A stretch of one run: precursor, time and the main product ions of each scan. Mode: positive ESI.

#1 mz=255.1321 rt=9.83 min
strong (>30%): 157.071 226.103
medium (5-30%): 135.097 158.077 170.179 185.088 185.944 198.092 199.117 209.195 210.148 212.126 212.991 214.091 222.223 223.230 225.072 227.036 228.049 236.142 237.152 238.060
weak (<5%): 130.060 136.085 137.116 138.965 169.072 181.001 182.184 183.054 187.086 195.097 196.124 211.075 229.025 239.020

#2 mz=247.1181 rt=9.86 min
strong (>30%): 219.119
medium (5-30%): 167.017 185.102 195.013 220.049 220.959
weak (<5%): 168.026 202.090 203.108 229.214 230.006

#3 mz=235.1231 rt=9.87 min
strong (>30%): 206.047 207.063
medium (5-30%): 175.015 190.158 207.880 209.168 220.038 229.002
weak (<5%): 167.127 188.951 219.231

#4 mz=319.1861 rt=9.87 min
strong (>30%): 164.153 194.145 291.165
medium (5-30%): 153.108 166.173 167.137 181.105 195.134 209.150 221.162 222.147 223.102 235.138 251.112 292.125
weak (<5%): 179.223 192.002 205.059 211.099 224.088 225.091 236.094 252.203 263.038 290.017 301.131

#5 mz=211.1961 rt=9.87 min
strong (>30%): 86.071 183.099
medium (5-30%): 70.062 87.028 138.093 155.169 166.113 184.151 194.184
weak (<5%): 69.072 70.939 98.021 127.076 156.122 182.190

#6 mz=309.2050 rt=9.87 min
strong (>30%): 165.154 212.136 281.185
medium (5-30%): 166.059 213.082 233.166 240.155 253.148 254.017 263.150 282.166
weak (<5%): 195.029 222.084 225.110 234.110 251.979 291.092 292.028

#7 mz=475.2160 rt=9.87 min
strong (>30%): 429.195 457.144
medium (5-30%): 312.173 430.136 447.210
weak (<5%): 205.085 251.134 456.496 458.187

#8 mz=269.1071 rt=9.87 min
strong (>30%): 182.083 223.087
medium (5-30%): 251.104
weak (<5%): 165.045 223.900

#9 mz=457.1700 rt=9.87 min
strong (>30%): 429.210
medium (5-30%): 136.127 205.220 428.395 430.155
weak (<5%): 177.151 411.150 412.136 439.323 440.223

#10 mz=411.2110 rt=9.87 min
strong (>30%): 351.096 352.088 393.159 394.156
medium (5-30%): 237.098 253.977 255.073 350.222 352.902 395.163
weak (<5%): 140.079 209.111 238.020 305.128 306.090 308.156 333.059 367.137 369.176 375.098

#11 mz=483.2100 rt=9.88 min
strong (>30%): 435.158 465.179
medium (5-30%): 394.094 417.147 423.233 436.142 441.151 464.190 466.115 467.169
weak (<5%): 291.008 352.049 369.100 383.121 387.184 393.167 406.166 411.223 416.279 418.161 422.187 424.199 437.232 438.199 439.153 440.133 442.311 446.266 447.199 448.181 454.134 455.274

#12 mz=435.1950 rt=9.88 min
strong (>30%): 375.171 376.177 417.153 418.153
medium (5-30%): 157.065 261.103 278.126 279.091 374.225 399.273 400.085 419.130
weak (<5%): 261.980 279.984 304.250 329.118 331.115 357.206 373.125 389.032 391.216 392.953

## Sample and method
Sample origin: Trichophyton erinacei
Instrument: Orbitrap Fusion
Study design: Culture broth extracts of the dermatophyte Trichophyton erinacei type strain were profiled by LC-MS and molecular networking to detect beta-lactam antibiotics. A pure penicillin G standard was run for comparison.
Strain: IMI 101051
Extract: HP-20 resin, acetone eluate
Medium: Sabouraud dextrose broth
Material: culture broth extract
Title: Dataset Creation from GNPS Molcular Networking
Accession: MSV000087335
